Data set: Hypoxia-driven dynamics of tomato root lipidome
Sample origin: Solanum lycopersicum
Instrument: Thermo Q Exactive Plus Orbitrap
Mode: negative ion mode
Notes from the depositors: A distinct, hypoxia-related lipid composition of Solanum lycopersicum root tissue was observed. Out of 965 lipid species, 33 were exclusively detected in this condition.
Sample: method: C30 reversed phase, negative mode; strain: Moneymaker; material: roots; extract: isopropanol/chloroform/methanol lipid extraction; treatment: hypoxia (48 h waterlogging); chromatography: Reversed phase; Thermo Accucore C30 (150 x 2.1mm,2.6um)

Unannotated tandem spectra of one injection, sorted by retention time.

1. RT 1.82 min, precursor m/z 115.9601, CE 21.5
<m_z>99.924 115.960</m_z>
<intensity>100 6</intensity>

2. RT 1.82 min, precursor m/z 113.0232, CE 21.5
<m_z>68.994</m_z>
<intensity>100</intensity>

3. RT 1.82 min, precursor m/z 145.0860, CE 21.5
<m_z>71.029 99.924 100.932 101.059 101.932 115.919 116.919 116.927</m_z>
<intensity>5 10 83 2 9 100 10 6</intensity>

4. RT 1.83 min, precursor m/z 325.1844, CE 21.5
<m_z>325.105 325.184 325.232 325.245 325.266</m_z>
<intensity>1 100 1 1 1</intensity>

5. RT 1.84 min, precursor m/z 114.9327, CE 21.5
<m_z>68.994 97.930 99.924 114.933</m_z>
<intensity>6 9 71 100</intensity>

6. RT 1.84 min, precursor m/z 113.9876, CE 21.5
<m_z>68.994 69.998 97.930 113.987</m_z>
<intensity>100 97 76 23</intensity>

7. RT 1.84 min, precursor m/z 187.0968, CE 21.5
<m_z>70.998 97.930 98.938 99.925 113.925 115.920 125.096 126.099 141.128 142.897 143.898 158.892 159.893 187.097</m_z>
<intensity>10 4 2 4 9 2 44 3 2 6 6 7 10 100</intensity>

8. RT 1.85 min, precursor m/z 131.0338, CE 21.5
<m_z>59.012 66.909 70.047 70.051 85.064 87.044 93.017 98.938 99.924 113.925 131.034</m_z>
<intensity>3 3 9 22 6 17 4 6 35 100 10</intensity>

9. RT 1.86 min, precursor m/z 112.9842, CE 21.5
<m_z>68.994 112.984</m_z>
<intensity>100 10</intensity>

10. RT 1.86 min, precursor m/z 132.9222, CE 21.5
<m_z>100.932 115.919 116.920 132.922</m_z>
<intensity>10 100 4 21</intensity>

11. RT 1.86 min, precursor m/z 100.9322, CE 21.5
<m_z>99.924 100.901 100.925 100.932 100.966</m_z>
<intensity>26 1 27 100 1</intensity>

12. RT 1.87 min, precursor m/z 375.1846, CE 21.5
<m_z>96.959 111.852 119.918 375.185</m_z>
<intensity>73 4 3 100</intensity>

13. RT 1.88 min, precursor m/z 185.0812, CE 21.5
<m_z>68.033 80.875 99.924 125.096 140.898 141.091 142.093 156.894 164.889 185.081</m_z>
<intensity>8 8 14 18 27 96 9 55 7 100</intensity>

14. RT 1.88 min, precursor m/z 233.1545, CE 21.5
<m_z>233.154 233.203 233.270</m_z>
<intensity>100 1 1</intensity>

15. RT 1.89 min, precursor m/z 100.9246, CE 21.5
<m_z>69.017 100.925</m_z>
<intensity>26 100</intensity>

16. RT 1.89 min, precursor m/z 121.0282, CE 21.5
<m_z>94.028 121.028</m_z>
<intensity>4 100</intensity>

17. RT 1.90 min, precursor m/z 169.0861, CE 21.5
<m_z>71.049 97.065 125.060 125.096 169.086</m_z>
<intensity>8 4 7 100 43</intensity>

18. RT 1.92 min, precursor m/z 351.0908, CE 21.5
<m_z>96.959 99.924 131.914 351.090</m_z>
<intensity>21 40 100 7</intensity>

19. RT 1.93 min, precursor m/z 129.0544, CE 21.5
<m_z>69.073 84.984 85.028 97.930 99.924 101.023 129.054</m_z>
<intensity>100 10 9 4 17 5 9</intensity>

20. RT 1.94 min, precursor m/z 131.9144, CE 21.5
<m_z>99.924 100.932 115.919</m_z>
<intensity>10 6 100</intensity>

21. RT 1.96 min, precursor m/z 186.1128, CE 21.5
<m_z>92.041 125.096 127.888 139.889 142.094 142.897 158.892 169.087 186.113</m_z>
<intensity>4 80 7 7 6 9 14 5 100</intensity>

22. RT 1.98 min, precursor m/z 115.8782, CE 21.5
<m_z>69.778 99.924 115.879</m_z>
<intensity>24 100 5</intensity>

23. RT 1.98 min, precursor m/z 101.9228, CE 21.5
<m_z>70.049 99.924 101.923</m_z>
<intensity>9 100 37</intensity>

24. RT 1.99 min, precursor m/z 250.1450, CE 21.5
<m_z>99.016 103.919 129.018 194.892 204.980 236.779 250.145</m_z>
<intensity>3 3 5 3 6 3 100</intensity>

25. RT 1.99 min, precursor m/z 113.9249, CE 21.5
<m_z>68.994 69.998 72.878 97.930 113.925</m_z>
<intensity>16 17 1 12 100</intensity>

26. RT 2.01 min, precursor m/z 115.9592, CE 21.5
<m_z>99.924 115.960</m_z>
<intensity>100 6</intensity>

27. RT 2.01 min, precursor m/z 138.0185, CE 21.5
<m_z>108.020 111.007 126.150 138.018</m_z>
<intensity>10 6 4 100</intensity>

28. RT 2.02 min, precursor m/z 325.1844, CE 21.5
<m_z>183.013 325.184</m_z>
<intensity>1 100</intensity>

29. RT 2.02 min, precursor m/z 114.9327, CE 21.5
<m_z>68.994 97.930 99.924 114.933</m_z>
<intensity>6 9 86 100</intensity>

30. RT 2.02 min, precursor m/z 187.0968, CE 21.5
<m_z>59.012 70.889 70.893 98.938 99.924 113.925 115.919 116.927 125.096 126.099 141.127 142.897 142.928 143.070 143.898 158.892 159.893 187.097</m_z>
<intensity>2 4 5 2 2 7 2 3 47 2 2 3 2 2 5 5 9 100</intensity>
